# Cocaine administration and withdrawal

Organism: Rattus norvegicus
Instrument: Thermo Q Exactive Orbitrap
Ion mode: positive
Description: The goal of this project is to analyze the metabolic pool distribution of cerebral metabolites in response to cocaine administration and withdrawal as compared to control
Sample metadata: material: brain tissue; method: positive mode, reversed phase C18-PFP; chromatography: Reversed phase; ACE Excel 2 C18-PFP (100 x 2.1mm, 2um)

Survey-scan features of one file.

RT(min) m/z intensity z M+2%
0.51 154.1 9.3e4 - -
0.51 129.2 4.2e4 - -
0.51 154.8 7.0e4 - -
0.54 305.8 7.4e4 - -
0.54 308.3 5.7e4 - -
0.54 332.3 3.6e4 - -
0.54 292.6 3.5e4 - -
0.54 246.8 1.2e5 - -
0.54 400.6 9.3e4 - -
0.54 303.9 8.2e4 - -
0.54 513.9 5.4e4 - -
0.54 416.5 5.3e4 - -
0.54 415.8 4.5e4 - -
0.54 516.3 4.2e4 - -
0.54 444.1 4.0e4 - -
0.54 517.0 3.9e4 - -
0.54 438.9 3.7e4 - -
0.54 502.3 3.7e4 - -
0.54 128.1 3.7e4 - -
0.54 743.7 3.2e4 - -
0.54 112.2 3.2e4 - -
0.55 234.0 1.3e5 - -
0.55 180.9 9.2e4 - -
0.55 251.1 8.9e4 - -
0.55 472.7 7.9e4 - -
0.55 400.9 7.8e4 - -
0.55 194.8 7.2e4 - -
0.55 401.6 6.7e4 - -
0.55 306.4 6.5e4 - -
0.55 514.7 6.1e4 - -
0.55 184.2 5.8e4 - -
0.55 161.1 5.6e4 - -
0.55 262.8 4.9e4 - -
0.55 424.3 4.5e4 - -
0.55 431.0 4.1e4 - -
0.55 414.7 4.0e4 - -
0.55 262.0 3.5e4 - -
0.55 204.2 3.5e4 - -
0.55 467.2 3.5e4 - -
0.55 518.2 3.3e4 - -
0.55 174.1 3.2e4 - -
0.55 287.7 3.2e4 - -
0.56 400.2 1.1e5 - -
0.56 402.5 1.0e5 - -
0.56 120.2 9.3e4 - -
0.56 248.8 8.1e4 - -
0.56 231.1 5.6e4 - -
0.56 403.5 5.5e4 - -
0.56 247.9 5.1e4 - -
0.56 414.4 5.0e4 - -
0.56 86.3 4.5e4 - -
0.56 578.4 4.4e4 - -
0.56 286.7 4.3e4 - -
0.56 348.1 4.2e4 - -
0.56 500.3 4.2e4 - -
0.56 841.9 4.1e4 - -
0.56 435.0 4.0e4 - -
0.56 580.5 3.9e4 - -
0.56 602.0 3.9e4 - -
0.56 577.1 3.8e4 - -
0.56 436.5 3.8e4 - -
0.56 701.0 3.8e4 - -
0.56 515.6 3.7e4 - -
0.56 417.5 3.6e4 - -
0.56 318.8 3.5e4 - -
0.56 545.6 3.3e4 - -
0.56 781.7 3.3e4 - -
0.56 485.5 3.3e4 - -
0.56 333.4 3.3e4 - -
0.56 250.0 3.3e4 - -
0.56 573.2 3.3e4 - -
0.56 423.3 4.9e4 - -
0.56 428.7 4.1e4 - -
0.56 486.7 3.8e4 - -
0.56 430.5 3.3e4 - -
0.56 585.9 3.3e4 - -
0.57 265.2 8.2e4 - -
0.57 332.7 4.8e4 - -
0.57 686.5 3.6e4 - -
0.57 486.2 3.4e4 - -
0.58 215.1 1.0e5 - -
0.58 130.2 4.5e4 - -
0.58 302.9 3.7e4 - -
0.58 302.0 3.7e4 - -
0.58 483.2 3.5e4 - -
0.58 183.1 6.3e4 - -
0.58 456.9 4.0e4 - -
0.58 173.1 3.3e4 - -
0.59 541.0 3.8e4 - -
0.59 692.5 3.5e4 - -
0.59 556.8 3.4e4 - -
0.59 565.7 3.3e4 - -
0.59 923.8 3.2e4 - -
0.60 722.8 4.8e4 - -
0.60 898.2 4.4e4 1 -
0.60 824.6 4.2e4 - -
0.60 679.5 4.1e4 - -
0.60 155.0 4.1e4 - -
0.60 929.9 3.7e4 - -
0.60 816.5 3.3e4 - -
0.60 560.4 3.2e4 - -
0.60 610.7 7.3e4 - -
0.60 394.8 7.0e4 - -
0.60 458.7 5.4e4 - -
0.60 526.1 4.8e4 - -
0.60 630.1 4.5e4 - -
0.60 878.0 4.3e4 - -
0.60 755.8 4.2e4 - -
0.60 767.3 4.0e4 - -
0.60 572.8 4.0e4 - -
0.60 613.0 3.9e4 - -
0.60 944.5 3.8e4 - -
0.60 626.9 3.6e4 - -
0.60 521.9 3.6e4 - -
0.60 823.6 3.5e4 - -
0.60 511.5 3.3e4 - -
0.61 478.8 1.3e5 - -
0.61 594.7 1.2e5 1 -
0.61 410.8 1.2e5 - -
0.61 714.8 1.0e5 1 -
0.61 374.9 8.2e4 - -
0.61 603.7 7.4e4 1 -
0.61 614.7 7.3e4 - -
0.61 746.5 6.5e4 - -
0.61 866.5 6.4e4 - -
0.61 462.8 6.1e4 - -
0.61 655.7 5.8e4 - -
0.61 798.7 5.7e4 - -
0.61 882.5 5.2e4 - -
0.61 459.0 5.2e4 - -
0.61 528.8 5.1e4 - -
0.61 293.0 4.9e4 - -
0.61 564.8 4.7e4 - -
0.61 687.9 4.7e4 - -
0.61 85.2 4.3e4 - -
0.61 765.9 4.2e4 1 -
0.61 966.6 4.0e4 - -
0.61 956.4 3.9e4 - -
0.61 752.7 3.8e4 - -
0.61 628.7 3.6e4 - -
0.61 984.6 3.5e4 - -
0.61 880.7 3.5e4 - -
0.61 613.8 3.4e4 - -
0.61 908.6 3.4e4 1 -
0.62 426.7 1.5e5 - -
0.62 662.7 1.3e5 - -
0.62 546.7 1.3e5 - -
0.62 242.9 1.2e5 - -
0.62 526.8 1.1e5 - -
0.62 442.8 1.1e5 - -
0.62 630.6 1.0e5 1 -
0.62 223.2 9.3e4 - -
0.62 730.6 8.4e4 - -
0.62 171.0 8.3e4 - -
0.62 698.7 7.9e4 1 -
0.62 159.1 7.8e4 - -
0.62 714.6 7.6e4 - -
0.62 680.7 7.3e4 - -
0.62 596.7 6.9e4 - -
0.62 987.8 6.7e4 1 -
0.62 580.7 6.4e4 - -
0.62 109.1 6.3e4 - -
0.62 981.2 5.9e4 - -
0.62 671.7 5.9e4 - -
0.62 571.8 5.9e4 - -
0.62 368.0 5.7e4 - -
0.62 530.8 5.7e4 - -
0.62 907.0 5.6e4 1 -
0.62 512.8 5.6e4 - -
0.62 678.7 5.5e4 - -
0.62 598.8 5.2e4 - -
0.62 687.5 5.2e4 - -
0.62 750.7 5.2e4 - -
0.62 724.7 5.2e4 - -
0.62 900.2 5.1e4 - -
0.62 732.6 5.1e4 - -
0.62 764.4 4.8e4 - -
0.62 542.9 4.8e4 - -
0.62 999.7 4.8e4 - -
0.62 950.4 4.8e4 - -
0.62 80.2 4.7e4 - -
0.62 917.7 4.7e4 1 -
0.62 993.7 4.7e4 1 -
0.62 688.5 4.5e4 - -
0.62 735.7 4.4e4 - -
0.62 514.6 4.4e4 - -
0.62 888.4 4.3e4 1 -
0.62 344.8 4.2e4 - -
0.62 716.7 4.2e4 - -
0.62 840.4 4.2e4 - -
0.62 895.2 4.1e4 1 -
0.62 784.4 3.8e4 - -
0.62 675.3 3.8e4 - -
0.62 575.6 3.7e4 - -
0.62 835.8 3.6e4 - -
0.62 865.7 3.6e4 - -
0.62 932.7 3.4e4 - -
0.62 877.3 3.4e4 - -
0.62 684.8 3.4e4 - -
0.62 316.0 3.3e4 - -
0.62 766.3 3.2e4 - -
0.62 232.1 1.1e5 - -
0.62 189.3 1.0e5 - -
0.62 814.6 6.9e4 1 -
0.62 451.8 6.8e4 - -
0.62 519.9 6.5e4 - -
0.62 731.5 6.3e4 - -
0.62 986.8 6.1e4 - -
0.62 535.9 6.1e4 - -
0.62 945.3 6.0e4 - -
0.62 703.8 6.0e4 - -
0.62 866.9 5.9e4 - -
0.62 915.3 5.7e4 1 -
0.62 284.1 5.6e4 - -
0.62 959.2 5.3e4 1 -
0.62 978.7 5.3e4 1 -
0.62 770.9 5.1e4 1 -
0.62 969.7 5.0e4 - -
0.62 662.0 5.0e4 - -
0.62 648.6 5.0e4 1 -
0.62 480.8 4.9e4 - -
0.62 623.3 4.8e4 - -
0.62 586.0 4.8e4 - -
0.62 378.7 4.8e4 - -
0.62 548.8 4.7e4 - -
0.62 759.3 4.7e4 - -
0.62 957.0 4.7e4 1 -
0.62 573.7 4.7e4 - -
0.62 654.8 4.7e4 - -
0.62 435.9 4.6e4 - -
0.62 977.6 4.6e4 - -
0.62 998.8 4.6e4 - -
0.62 384.0 4.6e4 - -
0.62 643.1 4.4e4 - -
0.62 200.1 4.4e4 - -
0.62 685.9 4.3e4 - -
0.62 764.9 4.3e4 - -
0.62 412.7 4.2e4 - -
0.62 561.1 4.2e4 - -
0.62 689.0 4.1e4 - -
0.62 602.7 4.1e4 - -
0.62 921.6 4.1e4 1 -
0.62 712.9 4.0e4 - -
0.62 690.0 3.9e4 - -
0.62 697.9 3.8e4 - -
0.62 517.9 3.8e4 - -
0.62 518.8 3.8e4 - -
0.62 227.1 3.7e4 - -
0.62 878.4 3.6e4 - -
0.62 972.2 3.6e4 - -
0.62 641.8 3.5e4 - -
0.62 863.9 3.5e4 - -
0.62 794.6 3.5e4 - -
0.62 801.5 3.5e4 - -
0.62 785.5 3.4e4 - -
0.62 826.2 3.4e4 - -
0.62 634.8 3.3e4 - -
0.62 591.4 3.3e4 - -
0.63 178.2 1.5e5 - -
0.63 943.8 1.0e5 - -
0.63 280.9 1.0e5 - -
0.63 310.9 1.0e5 - -
0.63 902.1 1.0e5 - -
0.63 855.7 9.8e4 - -
0.63 296.8 9.7e4 - -
0.63 961.8 9.1e4 1 -
0.63 897.1 8.7e4 1 -
0.63 759.0 8.3e4 1 -
0.63 832.7 8.1e4 - -
0.63 941.6 8.1e4 - -
0.63 843.5 8.0e4 - -
0.63 627.9 8.0e4 - -
0.63 811.4 7.9e4 1 -
0.63 975.7 7.9e4 - -
0.63 891.2 7.9e4 - -
0.63 527.9 7.8e4 - -
0.63 948.5 7.8e4 - -
0.63 835.3 7.6e4 - -
0.63 836.3 7.5e4 - -
0.63 974.0 7.3e4 - -
0.63 606.9 7.3e4 - -
0.63 827.8 7.2e4 1 -
0.63 739.3 7.0e4 - -
0.63 612.0 7.0e4 - -
0.63 786.8 7.0e4 - -
0.63 965.7 6.9e4 - -
0.63 875.2 6.8e4 1 -
0.63 859.6 6.7e4 - -
0.63 700.5 6.7e4 - -
0.63 918.4 6.7e4 - -
0.63 787.8 6.6e4 1 -
0.63 852.4 6.6e4 - -
0.63 664.9 6.6e4 1 -
0.63 845.5 6.6e4 1 -
0.63 748.7 6.5e4 1 -
0.63 718.5 6.4e4 - -
0.63 484.8 6.4e4 - -
0.63 637.6 6.4e4 - -
0.63 884.6 6.4e4 - -
0.63 675.9 6.3e4 1 -
0.63 552.7 6.2e4 - -
0.63 850.8 6.2e4 1 -
0.63 890.2 6.1e4 - -
0.63 912.0 6.1e4 1 -
0.63 590.8 6.1e4 - -
0.63 756.6 6.1e4 - -
0.63 742.7 6.0e4 - -
0.63 696.4 6.0e4 1 -
0.63 849.0 6.0e4 1 -
0.63 497.8 5.9e4 - -
0.63 893.3 5.9e4 - -
0.63 946.4 5.9e4 - -
0.63 990.4 5.8e4 1 -
0.63 768.3 5.8e4 1 -
0.63 563.8 5.8e4 - -
0.63 712.2 5.8e4 - -
0.63 831.7 5.7e4 - -
0.63 914.7 5.7e4 - -
0.63 502.8 5.6e4 - -
0.63 719.5 5.6e4 - -
0.63 904.4 5.5e4 1 -
0.63 589.8 5.5e4 - -
0.63 729.5 5.4e4 - -
0.63 647.1 5.4e4 - -
0.63 659.0 5.4e4 1 -
0.63 796.7 5.4e4 - -
0.63 881.9 5.3e4 1 -
0.63 706.1 5.2e4 - -
0.63 672.9 5.2e4 - -
0.63 940.6 5.2e4 - -
0.63 762.4 5.2e4 - -
0.63 348.4 5.2e4 - -
0.63 737.2 5.2e4 - -
0.63 548.6 5.2e4 - -
0.63 615.7 5.1e4 - -
0.63 550.8 5.1e4 - -
0.63 808.0 5.1e4 - -
0.63 927.5 5.1e4 - -
0.63 600.5 5.0e4 - -
0.63 621.9 5.0e4 - -
0.63 539.1 5.0e4 - -
0.63 821.7 5.0e4 1 -
0.63 880.0 5.0e4 1 -
0.63 678.2 4.9e4 - -
0.63 790.7 4.9e4 1 -
0.63 779.2 4.9e4 - -
0.63 804.6 4.9e4 - -
0.63 967.8 4.8e4 - -
0.63 978.3 4.8e4 - -
0.63 797.8 4.8e4 - -
0.63 645.8 4.7e4 - -
0.63 809.1 4.6e4 1 -
0.63 775.9 4.6e4 - -
0.63 691.8 4.6e4 - -
0.63 616.8 4.6e4 - -
0.63 817.6 4.6e4 - -
0.63 219.1 4.5e4 - -
0.63 805.8 4.4e4 - -
0.63 826.7 4.4e4 - -
0.63 738.1 4.4e4 - -
0.63 608.4 4.3e4 - -
0.63 693.6 4.3e4 - -
0.63 984.2 4.3e4 - -
0.63 997.0 4.3e4 1 -
0.63 726.8 4.2e4 - -
0.63 747.5 4.2e4 - -
0.63 776.7 4.2e4 - -
0.63 834.2 4.1e4 - -
0.63 599.8 4.1e4 - -
0.63 886.3 4.1e4 1 -
0.63 536.7 4.0e4 - -
0.63 947.8 4.0e4 - -
0.63 864.7 4.0e4 - -
0.63 813.5 3.9e4 - -
0.63 775.0 3.9e4 - -
0.63 504.2 3.9e4 - -
0.63 428.1 3.9e4 - -
0.63 753.7 3.9e4 - -
0.63 820.7 3.8e4 - -
0.63 727.8 3.8e4 - -
0.63 774.3 3.8e4 - -
0.63 723.5 3.8e4 - -
0.63 660.9 3.7e4 - -
0.63 710.1 3.7e4 - -
0.63 937.7 3.6e4 - -
0.63 568.8 3.6e4 - -
0.63 879.1 3.6e4 - -
0.63 702.5 3.6e4 - -
0.63 666.6 3.6e4 - -
0.63 491.0 3.5e4 - -
0.63 437.2 3.5e4 - -
0.63 574.9 3.5e4 - -
0.63 981.9 3.4e4 - -
0.63 795.4 3.4e4 - -
0.63 453.9 3.3e4 - -
0.63 623.8 3.3e4 - -
0.63 971.2 3.2e4 - -
0.63 128.2 1.5e5 - -
0.63 164.0 1.1e5 - -
0.63 919.9 7.8e4 1 -
